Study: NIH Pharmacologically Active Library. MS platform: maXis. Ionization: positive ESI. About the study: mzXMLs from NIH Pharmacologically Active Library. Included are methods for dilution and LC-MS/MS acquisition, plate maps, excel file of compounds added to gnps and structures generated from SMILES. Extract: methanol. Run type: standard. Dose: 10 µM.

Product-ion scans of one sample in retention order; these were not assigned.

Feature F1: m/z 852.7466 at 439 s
62.081 0.153
83.950 0.156
119.013 0.167
124.019 0.153
135.118 0.208
142.179 0.153
143.016 1.000
144.017 0.392
154.054 0.146
161.022 0.153
163.147 0.146
265.069 0.128
270.967 0.128
303.295 0.240
321.320 0.146
329.215 0.184
335.243 0.135
337.110 0.153
338.340 0.340
339.234 0.160
341.152 0.163
537.394 0.479
661.382 0.177
727.537 0.156
808.047 0.153
808.636 0.156
830.292 0.139
837.512 0.139

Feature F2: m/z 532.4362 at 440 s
53.013 0.208
105.000 0.638
107.083 0.192
111.118 0.262
115.917 0.171
119.085 0.238
123.081 0.192
133.035 0.333
133.058 0.196
134.028 0.167
143.016 1.000
144.018 0.304
165.064 0.192
183.026 0.225
185.046 0.196
201.083 0.208
207.097 0.167
219.146 0.188
219.187 0.208
234.990 0.183
318.212 0.221
318.734 0.167
385.171 0.312
476.693 0.179
529.398 0.192
530.290 0.229
530.373 0.229
530.487 0.175

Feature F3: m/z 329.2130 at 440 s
74.087 0.361
104.929 0.340
110.921 0.319
116.934 0.458
116.982 0.326
134.942 0.556
136.939 0.306
144.938 0.576
150.942 0.299
150.981 0.361
152.951 0.396
154.974 0.354
155.008 0.312
162.935 1.000
164.923 0.486
168.932 0.333
180.942 0.319
202.958 0.347
204.970 0.368
216.856 0.306
217.108 0.306
218.975 0.306
220.979 0.312
230.989 0.368
232.982 0.306
237.893 0.312
326.244 0.312
327.172 0.535

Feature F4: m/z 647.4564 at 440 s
90.970 0.216
105.074 0.167
147.116 0.290
148.121 0.141
162.131 0.204
189.154 0.197
195.069 0.141
197.081 0.138
235.050 0.242
236.063 0.186
276.760 0.186
291.025 0.212
291.108 0.469
292.109 0.201
347.176 0.643
348.160 0.152
386.238 0.160
403.237 0.149
404.233 0.152
411.145 0.160
411.904 0.149
413.421 0.193
415.284 0.156
441.289 0.316
547.193 0.164
591.384 0.141
603.410 0.193
647.454 1.000

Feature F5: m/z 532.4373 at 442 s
60.026 0.140
89.007 0.137
104.998 0.500
106.997 0.143
116.024 0.134
123.010 0.137
125.010 0.149
143.014 1.000
143.081 0.173
144.020 0.241
159.009 0.140
161.027 0.241
163.042 0.155
171.073 0.131
177.156 0.155
187.066 0.128
199.003 0.113
201.154 0.125
211.005 0.140
216.978 0.161
219.175 0.122
220.979 0.152
225.150 0.122
264.913 0.199
286.894 0.119
377.003 0.125
529.376 0.170
529.383 0.190

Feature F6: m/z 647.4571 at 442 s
120.085 0.097
126.132 0.102
133.101 0.190
147.117 0.327
148.118 0.230
149.057 0.102
161.135 0.120
215.084 0.115
219.207 0.115
235.053 0.102
261.136 0.115
268.270 0.102
287.107 0.107
291.118 0.262
292.124 0.230
294.175 0.105
329.173 0.150
330.163 0.102
347.177 0.245
348.181 0.210
403.241 0.185
441.286 0.415
442.293 0.100
538.397 0.115
633.478 0.100
638.945 0.110
642.926 0.107
647.454 1.000

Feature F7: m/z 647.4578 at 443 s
110.094 0.211
133.069 0.211
133.099 0.220
147.114 0.603
161.135 0.340
226.184 0.211
235.052 0.479
239.014 0.249
240.941 0.220
279.788 0.239
288.153 0.211
291.116 0.631
292.130 0.411
345.187 0.278
347.176 0.498
347.209 0.225
348.182 0.211
361.347 0.244
366.203 0.292
367.148 0.239
385.237 0.244
408.268 0.211
441.290 0.593
442.295 0.292
465.564 0.249
537.366 0.211
538.419 0.344
647.448 1.000

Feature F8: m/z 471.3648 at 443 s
74.962 0.155
100.941 0.127
121.099 0.111
137.003 0.111
177.116 0.094
177.161 0.105
250.051 0.152
253.100 0.102
265.211 0.127
281.943 0.064
291.997 0.033
306.117 0.216
318.791 0.111
329.104 0.119
333.219 0.111
362.180 0.163
365.997 0.064
419.232 0.100
444.926 0.086
452.418 0.083
454.155 0.080
467.787 0.044
468.463 0.094
469.286 0.133
471.360 1.000

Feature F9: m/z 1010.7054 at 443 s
137.138 0.125
143.030 0.123
175.143 0.106
235.241 0.095
252.901 0.102
329.234 0.102
330.216 0.147
364.198 0.123
370.247 0.102
373.806 0.106
383.216 0.099
433.323 0.095
454.838 0.113
471.315 0.163
472.283 0.106
474.513 0.095
494.282 0.099
495.309 0.111
496.289 0.426
497.287 0.336
498.294 0.097
537.388 1.000
538.387 0.719
539.388 0.319
540.384 0.109
731.427 0.184
850.770 0.102
1006.615 0.097

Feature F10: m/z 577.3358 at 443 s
108.914 0.348
128.104 0.204
143.013 0.276
146.016 0.166
149.128 0.193
168.054 0.243
168.939 0.315
170.935 0.271
221.003 0.210
224.947 0.171
231.214 0.243
240.960 1.000
241.959 0.155
242.956 0.619
326.344 0.171
328.173 0.232
347.287 0.287
357.250 0.215
409.136 0.619
409.142 0.707
409.190 0.199
410.165 0.260
411.140 0.221
513.620 0.127
530.372 0.155
574.410 0.193
575.397 0.298
575.433 0.221

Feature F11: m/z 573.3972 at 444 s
89.004 0.113
111.118 0.110
120.053 0.116
133.035 0.151
143.013 0.124
168.945 0.160
186.935 0.124
186.954 0.094
196.939 0.110
216.768 0.127
222.942 0.146
239.199 0.094
240.954 0.118
241.953 0.094
244.212 0.105
245.779 0.099
255.185 0.107
287.063 0.130
327.089 0.102
334.233 0.096
405.354 0.107
409.157 0.141
514.531 0.105
519.510 0.127
547.375 0.096
562.524 0.116
570.402 0.124
573.393 1.000

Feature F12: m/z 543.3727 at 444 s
97.881 0.491
100.013 0.491
107.085 0.464
119.082 0.482
162.936 1.000
163.154 0.636
164.933 0.464
180.948 0.591
181.948 0.509
216.984 0.709
219.000 0.627
224.982 0.555
231.002 0.727
234.950 0.500
236.971 0.473
252.963 0.527
261.036 0.464
263.029 0.509
289.069 0.464
329.100 0.545
333.128 0.482
403.154 0.636
405.125 0.446
405.157 0.491
509.162 0.555
540.393 0.964
540.550 0.500
541.391 0.573

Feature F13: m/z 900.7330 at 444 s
95.086 0.280
107.048 0.203
107.085 0.192
108.053 0.269
109.102 0.192
113.091 0.217
121.101 0.413
124.085 0.227
128.111 0.273
135.113 0.192
143.015 0.581
145.109 0.245
149.131 0.336
163.146 0.297
173.132 0.336
175.148 1.000
181.157 0.283
209.180 0.199
219.169 0.248
228.194 0.811
244.194 0.227
332.137 0.192
537.393 0.353
538.381 0.192
563.223 0.420
620.296 0.252
675.355 0.224
897.105 0.199

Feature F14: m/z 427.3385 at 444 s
135.118 0.071
149.084 0.144
161.948 0.081
183.102 0.060
186.125 0.060
186.979 0.108
196.997 0.091
198.972 0.093
208.106 0.111
225.108 0.113
245.027 0.103
256.853 0.088
270.220 0.063
283.120 0.136
287.214 0.081
298.151 0.025
324.341 0.040
332.217 0.091
350.842 0.126
389.243 0.055
410.298 0.101
424.313 0.191
425.314 0.088
427.333 1.000

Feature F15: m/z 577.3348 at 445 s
92.897 0.297
105.001 0.230
109.098 0.260
143.023 0.273
168.939 0.260
176.137 0.200
186.900 0.212
186.946 0.533
188.771 0.206
189.943 0.279
195.957 0.212
202.095 0.267
240.956 1.000
242.960 0.455
300.344 0.224
315.127 0.200
321.165 0.200
409.141 0.939
410.140 0.212
411.137 0.491
413.141 0.279
486.871 0.206
493.477 0.242
528.901 0.260
573.434 0.230
574.395 0.224
575.392 0.206
577.334 0.218

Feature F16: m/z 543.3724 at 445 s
87.922 0.291
111.110 0.296
119.083 0.318
134.940 0.369
139.009 0.313
146.940 0.598
147.091 0.291
162.932 0.374
164.930 0.625
167.036 0.497
170.969 0.402
172.984 0.279
180.945 1.000
184.938 0.397
189.045 0.335
191.177 0.285
198.955 0.408
220.976 0.441
222.976 0.335
222.988 0.397
234.955 0.609
237.015 0.318
329.105 0.620
331.101 0.447
405.139 0.413
424.153 0.296
540.391 0.927
541.396 0.352

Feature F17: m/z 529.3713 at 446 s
45.005 0.093
95.083 0.097
101.001 0.069
101.041 0.105
104.880 0.105
104.999 0.318
107.102 0.097
108.866 0.075
115.020 0.302
134.065 0.081
143.016 0.481
145.113 0.079
177.018 0.110
189.163 0.077
202.064 0.085
211.106 0.073
235.162 0.097
243.848 0.081
270.217 0.087
275.180 0.073
342.246 0.073
368.331 0.101
374.145 0.075
387.396 0.075
463.265 0.087
500.497 0.112
527.383 0.097
529.371 1.000

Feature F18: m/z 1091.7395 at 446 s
118.124 0.034
143.016 0.050
161.032 0.036
165.837 0.035
240.958 0.274
242.954 0.114
243.957 0.041
244.100 0.034
263.273 0.034
299.986 0.037
319.047 0.037
351.827 0.038
373.752 0.044
405.214 0.034
409.143 0.253
410.147 0.099
410.270 0.039
411.149 0.277
412.141 0.048
538.382 0.042
573.506 0.043
575.390 0.034
577.333 1.000
578.336 0.301
578.648 0.037
579.330 0.393
580.332 0.158
581.325 0.040

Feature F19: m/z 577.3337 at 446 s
115.115 0.185
126.926 0.153
133.081 0.180
134.102 0.252
143.017 0.284
149.125 0.171
168.943 0.167
170.933 0.284
186.938 0.167
188.941 0.185
202.854 0.185
218.969 0.162
240.957 1.000
242.958 0.563
243.973 0.198
294.315 0.189
328.166 0.207
362.358 0.171
391.288 0.198
409.133 0.410
411.116 0.185
411.161 0.284
412.139 0.162
552.102 0.167
571.163 0.194
574.396 0.198
575.401 0.266
577.332 0.194

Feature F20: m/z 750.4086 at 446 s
164.880 0.087
204.100 0.087
240.969 0.129
247.204 0.097
335.056 0.087
359.066 0.093
427.262 0.091
450.151 0.087
485.183 0.091
524.234 0.091
537.394 0.198
547.421 0.097
601.407 0.111
602.716 0.099
630.335 0.099
639.423 0.097
653.317 0.160
655.319 0.087
672.701 0.103
681.422 0.089
693.332 0.325
694.364 0.146
695.339 0.174
709.374 1.000
710.381 0.543
711.371 0.554
712.382 0.257
713.373 0.107

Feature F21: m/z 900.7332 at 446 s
107.048 0.305
107.082 0.287
109.086 0.305
113.002 0.247
131.083 0.287
152.152 0.276
163.109 0.287
163.141 0.466
193.153 0.259
219.178 0.569
333.266 0.293
383.218 0.494
383.326 0.310
385.217 0.264
387.224 0.253
388.310 0.270
397.212 0.293
415.178 0.368
537.391 1.000
538.399 0.678
538.457 0.253
547.338 0.264
563.212 0.586
619.281 0.396
676.341 0.339
896.614 0.253
897.576 0.316
898.624 0.281

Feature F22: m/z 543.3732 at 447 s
116.931 0.247
134.939 0.381
146.942 0.336
160.934 0.282
161.008 0.242
162.937 1.000
163.933 0.229
164.932 0.583
175.132 0.233
180.945 0.646
194.922 0.260
202.964 0.233
209.026 0.247
218.995 0.462
220.980 0.229
222.980 0.327
230.998 0.399
234.956 0.287
234.995 0.489
238.975 0.247
256.981 0.278
259.027 0.273
275.064 0.251
305.162 0.256
329.109 0.538
537.345 0.278
540.397 0.341
541.413 0.318

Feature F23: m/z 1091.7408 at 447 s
143.013 0.032
186.949 0.026
222.963 0.029
225.159 0.030
240.958 0.376
242.955 0.182
251.116 0.028
257.205 0.029
329.213 0.028
376.111 0.029
409.147 0.293
410.147 0.070
411.146 0.179
411.226 0.030
412.145 0.068
509.438 0.028
537.396 0.093
556.846 0.026
577.333 1.000
577.546 0.040
577.694 0.036
578.064 0.029
578.336 0.384
579.330 0.575
579.558 0.029
580.328 0.262
580.410 0.027
581.336 0.041

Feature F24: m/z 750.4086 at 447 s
125.146 0.095
147.120 0.095
173.060 0.102
174.120 0.113
231.132 0.098
237.101 0.113
363.899 0.104
380.226 0.135
472.219 0.100
505.891 0.100
506.191 0.109
508.320 0.106
531.308 0.098
536.519 0.093
537.402 0.275
538.407 0.204
589.373 0.126
604.393 0.117
631.425 0.135
639.564 0.095
693.351 0.322
696.327 0.098
696.368 0.151
709.375 1.000
709.705 0.126
710.379 0.459
711.378 0.681
712.400 0.126

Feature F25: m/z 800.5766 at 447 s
72.078 0.410
149.060 0.372
162.933 0.461
218.996 0.391
222.986 0.410
231.004 0.468
247.032 0.545
265.053 0.417
273.044 0.532
275.063 0.487
291.093 0.372
331.102 0.513
376.173 0.570
459.277 0.609
509.150 0.545
537.371 0.545
537.403 0.904
543.371 0.961
543.873 0.756
544.370 0.686
544.866 0.692
545.380 0.795
677.334 0.417
749.350 0.494
749.366 0.583
751.359 1.000
752.337 0.404
752.375 0.603

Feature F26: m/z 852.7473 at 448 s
54.041 0.144
115.021 0.147
143.015 1.000
144.022 0.139
145.015 0.125
146.018 0.123
149.130 0.125
153.087 0.131
170.150 0.123
179.151 0.147
186.112 0.169
205.199 0.139
234.943 0.125
241.235 0.134
269.958 0.139
289.303 0.166
328.275 0.136
329.210 0.204
338.338 0.139
339.283 0.131
340.298 0.128
369.222 0.131
537.390 0.251
538.386 0.139
544.255 0.134
630.546 0.169
808.001 0.125
821.534 0.128

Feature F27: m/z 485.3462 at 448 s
95.086 0.133
99.080 0.111
123.042 0.111
125.014 0.106
150.053 0.114
152.907 0.111
160.968 0.097
165.120 0.103
175.140 0.089
176.156 0.128
189.160 0.117
196.987 0.083
204.104 0.139
215.189 0.086
256.159 0.106
271.128 0.089
297.218 0.083
302.090 0.119
306.210 0.100
347.344 0.139
355.252 0.122
360.316 0.147
370.264 0.117
380.137 0.108
382.228 0.089
439.361 0.122
482.452 0.064
485.342 1.000

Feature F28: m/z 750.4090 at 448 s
101.079 0.111
109.097 0.071
182.997 0.074
209.142 0.085
240.964 0.085
284.067 0.095
298.114 0.078
314.707 0.079
355.204 0.081
372.730 0.092
410.222 0.083
449.422 0.093
488.183 0.074
489.215 0.083
505.194 0.092
537.383 0.126
631.427 0.128
632.425 0.074
693.359 0.086
694.368 0.081
709.381 1.000
709.556 0.079
710.382 0.415
710.454 0.119
711.376 0.275
711.420 0.107
712.390 0.326
713.405 0.076

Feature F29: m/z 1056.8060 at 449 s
537.394 0.935
538.398 1.000
539.397 0.517
540.399 0.176
541.400 0.034
543.372 0.021
543.874 0.022

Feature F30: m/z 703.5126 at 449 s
104.091 0.189
116.080 0.194
131.052 0.216
165.090 0.176
348.904 0.171
349.968 0.176
380.242 0.216
405.183 0.221
415.192 0.239
420.126 0.216
423.736 0.203
436.071 0.167
479.255 0.239
480.251 0.167
503.875 0.180
521.296 0.189
537.396 0.203
538.407 0.198
591.381 0.252
592.383 0.288
615.311 0.203
619.421 0.180
622.749 0.167
631.412 0.189
651.586 0.198
699.976 0.545
701.426 0.293
703.516 1.000

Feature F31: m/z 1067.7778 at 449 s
122.105 0.219
143.014 0.981
144.020 0.195
172.056 0.200
197.224 0.181
290.052 0.191
308.345 0.228
329.205 0.246
345.188 0.223
371.153 0.195
438.969 0.237
489.283 0.242
515.441 0.186
537.399 0.604
538.392 0.195
539.383 0.214
541.348 0.209
551.375 0.214
551.413 0.256
552.994 0.219
553.238 0.293
553.360 1.000
554.366 0.484
555.368 0.516
558.379 0.181
675.332 0.195
712.248 0.223
736.352 0.223

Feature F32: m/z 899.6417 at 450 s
107.048 0.050
115.023 0.038
123.118 0.058
143.018 0.043
149.065 0.039
163.142 0.067
164.111 0.040
193.162 0.046
208.170 0.040
217.185 0.044
261.987 0.038
368.183 0.045
370.214 0.044
385.236 0.044
387.234 0.041
415.180 0.078
459.346 0.038
472.129 0.040
482.216 0.044
510.658 0.040
537.393 1.000
538.399 0.224
539.389 0.182
540.384 0.040
563.228 0.044
619.291 0.039
676.370 0.040
897.612 0.059

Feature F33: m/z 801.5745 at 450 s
164.930 0.321
180.946 0.463
216.981 0.374
218.971 0.500
230.994 0.421
234.955 0.758
289.074 0.589
291.067 0.332
329.107 0.542
331.106 0.437
421.151 0.316
459.783 1.000
509.158 0.610
511.156 0.479
537.382 0.405
543.375 0.947
543.878 0.921
544.364 0.653
544.868 0.621
572.339 0.342
677.354 0.721
679.329 0.453
680.331 0.442
749.359 0.958
750.364 0.605
751.355 0.416
752.357 0.989
753.386 0.358

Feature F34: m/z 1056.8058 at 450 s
537.394 0.995
538.398 1.000
539.396 0.662
540.396 0.177
541.398 0.037
543.374 0.021
543.870 0.025
544.370 0.026

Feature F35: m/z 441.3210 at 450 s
109.099 0.562
120.962 0.772
132.077 0.597
141.047 0.772
141.064 0.597
143.016 0.825
147.115 1.000
150.068 0.702
169.101 0.825
172.205 0.772
173.136 0.719
180.959 0.702
201.117 0.298
235.117 0.649
257.090 0.491
258.173 0.825
286.177 0.281
289.074 0.649
304.131 0.878
320.817 0.526
329.134 0.649
331.054 0.755
381.260 0.562
382.259 0.562
426.104 0.632
438.394 0.737
439.323 0.351
439.474 0.351

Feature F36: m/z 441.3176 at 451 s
134.098 0.257
167.000 0.109
169.070 0.209
177.180 0.186
189.182 0.205
205.191 0.195
205.856 0.200
208.975 0.262
211.074 0.171
216.977 0.233
231.002 0.209
235.077 0.205
269.795 0.157
273.265 0.129
279.256 0.129
335.203 0.133
338.256 0.205
441.316 1.000

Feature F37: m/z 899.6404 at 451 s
133.129 0.067
143.018 0.086
147.074 0.071
149.057 0.062
151.062 0.067
157.127 0.073
163.111 0.074
174.135 0.062
207.209 0.071
258.208 0.073
277.944 0.064
369.206 0.062
383.333 0.067
385.230 0.129
387.177 0.078
391.226 0.071
414.073 0.070
477.954 0.089
524.513 0.071
536.685 0.080
537.392 1.000
538.398 0.417
539.384 0.208
540.389 0.103
563.213 0.096
563.243 0.073
620.292 0.076
657.416 0.067

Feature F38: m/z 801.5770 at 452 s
143.014 0.326
161.027 0.270
162.937 0.214
180.938 0.202
202.966 0.200
216.981 0.207
219.005 0.179
222.987 0.186
284.286 0.305
329.100 0.184
329.213 0.179
331.106 0.237
421.155 0.170
459.270 0.244
459.783 0.200
510.141 0.181
537.392 0.198
538.386 0.193
543.380 1.000
543.870 0.237
544.370 0.453
544.877 0.167
546.380 0.179
605.291 0.174
677.353 0.207
749.366 0.453
750.362 0.346
751.350 0.240

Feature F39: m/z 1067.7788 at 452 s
115.027 0.160
119.944 0.106
143.012 0.157
144.024 0.117
146.115 0.106
158.956 0.106
185.892 0.122
239.181 0.117
273.258 0.117
291.685 0.136
313.169 0.114
314.192 0.122
329.246 0.138
330.214 0.112
369.203 0.122
516.421 0.109
516.557 0.133
538.392 0.128
549.879 0.234
550.421 0.112
551.402 0.322
552.370 0.117
553.233 0.112
553.369 1.000
554.368 0.189
554.375 0.189
555.377 0.117
556.344 0.112

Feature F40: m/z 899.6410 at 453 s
95.086 0.029
105.074 0.029
107.052 0.060
128.106 0.027
175.143 0.037
189.133 0.033
217.103 0.029
252.958 0.029
285.898 0.029
330.225 0.030
341.139 0.031
385.236 0.084
388.130 0.033
410.109 0.028
421.142 0.029
445.927 0.030
455.119 0.031
457.058 0.032
476.559 0.031
526.155 0.031
537.193 0.037
537.395 1.000
537.472 0.046
538.399 0.366
539.394 0.126
540.401 0.040
675.347 0.029
824.418 0.029

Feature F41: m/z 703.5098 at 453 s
122.092 0.230
155.103 0.236
166.089 0.224
176.074 0.236
186.096 0.199
194.927 0.280
234.135 0.255
264.703 0.304
334.867 0.248
344.985 0.217
360.237 0.230
367.149 0.261
462.255 0.255
478.259 0.435
479.287 0.211
480.268 0.217
511.327 0.224
537.398 0.236
537.428 0.286
591.384 0.708
592.363 0.211
593.386 0.217
646.373 0.273
670.948 0.280
692.451 0.311
700.867 0.292
701.463 0.255
703.518 1.000

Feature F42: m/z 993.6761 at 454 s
143.012 0.043
187.069 0.033
224.088 0.030
257.189 0.027
270.996 0.026
271.951 0.028
289.290 0.027
308.121 0.033
319.115 0.034
406.425 0.026
420.783 0.036
440.483 0.028
456.232 0.030
458.305 0.026
469.201 0.039
479.265 0.608
480.024 0.033
480.183 0.027
480.271 0.253
481.275 0.061
486.227 0.026
537.299 0.033
537.393 1.000
538.398 0.404
539.391 0.120
540.396 0.037
541.390 0.033
561.430 0.027

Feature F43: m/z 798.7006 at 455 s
87.051 0.179
143.015 1.000
144.017 0.179
180.948 0.301
218.993 0.266
220.993 0.205
329.212 0.220
331.108 0.205
376.183 0.280
389.252 0.243
459.282 0.419
460.282 0.324
509.149 0.246
543.365 0.558
543.861 0.393
544.364 0.489
544.867 0.373
545.376 0.251
545.865 0.199
583.172 0.214
677.331 0.295
679.338 0.205
749.354 0.731
750.372 0.298
751.360 0.295
752.355 0.251
753.343 0.191
795.549 0.269

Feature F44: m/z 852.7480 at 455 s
95.086 0.163
143.016 1.000
156.125 0.217
161.024 0.243
163.025 0.163
163.144 0.171
212.143 0.205
223.151 0.179
276.870 0.243
277.931 0.156
282.298 0.198
311.154 0.186
321.323 0.202
329.119 0.148
329.211 0.319
337.093 0.319
338.336 0.247
339.294 0.156
342.129 0.190
349.253 0.160
369.211 0.156
398.292 0.148
503.915 0.156
537.396 0.270
539.382 0.163
618.356 0.167
670.447 0.179
807.975 0.266

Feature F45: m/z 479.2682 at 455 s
109.097 0.132
123.079 0.149
135.111 0.139
136.120 0.093
146.100 0.149
150.915 0.093
163.142 0.100
203.183 0.189
208.144 0.146
214.169 0.128
224.992 0.157
230.114 0.132
232.099 0.174
252.047 0.121
252.130 0.149
271.180 0.125
307.113 0.125
334.172 0.146
375.128 0.096
389.276 0.132
417.930 0.142
422.806 0.121
432.392 0.103
463.365 0.132
477.263 0.157
477.293 0.149
477.385 0.096
479.267 1.000

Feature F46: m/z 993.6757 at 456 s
115.021 0.092
135.116 0.092
143.015 0.168
144.855 0.101
146.009 0.103
161.022 0.107
239.237 0.105
244.953 0.119
307.113 0.168
329.219 0.134
348.721 0.098
363.165 0.389
364.170 0.181
376.865 0.096
457.224 0.089
461.563 0.105
479.264 1.000
479.453 0.089
480.264 0.136
480.284 0.143
481.268 0.085
537.391 0.877
537.468 0.083
538.396 0.414
539.400 0.125
541.617 0.083
818.543 0.085
991.563 0.083

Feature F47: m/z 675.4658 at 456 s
88.001 0.151
115.068 0.101
123.081 0.136
146.149 0.136
180.951 0.157
187.012 0.118
213.121 0.145
218.925 0.112
307.203 0.112
333.118 0.112
410.287 0.130
412.119 0.130
430.759 0.133
460.140 0.115
501.732 0.109
514.271 0.133
525.530 0.112
537.373 0.234
541.418 0.104
549.828 0.104
553.339 0.109
554.927 0.127
629.378 0.109
629.468 0.107
632.442 0.115
672.779 0.118
673.425 0.107
675.458 1.000

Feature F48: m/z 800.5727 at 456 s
143.014 0.471
162.935 0.346
178.930 0.221
218.997 0.308
222.989 0.289
230.997 0.293
249.026 0.243
277.074 0.217
329.100 0.346
376.185 0.217
405.147 0.247
459.279 0.654
509.152 0.338
511.167 0.357
537.393 0.635
543.367 0.396
543.876 1.000
544.377 0.578
544.859 0.513
545.872 0.376
677.338 0.403
678.337 0.278
679.325 0.262
749.365 0.555
750.355 0.266
751.363 0.490
753.354 0.270
798.602 0.247

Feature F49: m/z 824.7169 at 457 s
115.025 0.187
115.047 0.233
118.096 0.196
141.130 0.205
143.017 1.000
144.018 0.192
145.013 0.196
150.996 0.228
161.020 0.233
201.069 0.224
216.007 0.228
266.880 0.187
297.977 0.228
307.120 0.224
310.309 0.315
310.340 0.183
311.242 0.187
329.119 0.187
329.208 0.210
385.312 0.466
403.294 0.201
537.394 0.612
538.393 0.205
539.419 0.178
631.291 0.210
691.435 0.183
803.183 0.237
816.528 0.183

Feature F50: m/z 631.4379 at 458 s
85.121 0.106
85.972 0.103
101.944 0.093
122.094 0.103
122.955 0.136
131.084 0.118
162.943 0.186
206.940 0.111
226.047 0.116
227.024 0.134
235.196 0.103
251.091 0.093
268.978 0.123
269.093 0.093
281.052 0.093
291.083 0.093
327.255 0.098
406.967 0.131
556.081 0.098
578.226 0.108
585.432 0.093
586.444 0.156
612.573 0.098
623.375 0.103
627.910 0.103
629.432 0.159
629.552 0.123
631.437 1.000

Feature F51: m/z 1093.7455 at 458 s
126.958 0.095
175.164 0.082
186.951 0.069
189.952 0.064
240.956 0.240
242.956 0.229
261.310 0.060
303.988 0.067
329.216 0.073
365.107 0.064
409.147 0.300
410.145 0.095
411.141 0.245
411.187 0.063
412.152 0.136
413.146 0.065
483.904 0.065
537.402 0.138
544.339 0.082
576.700 0.073
577.330 1.000
578.337 0.572
579.245 0.068
579.335 0.642
580.333 0.265
581.342 0.098
581.485 0.077
582.335 0.080
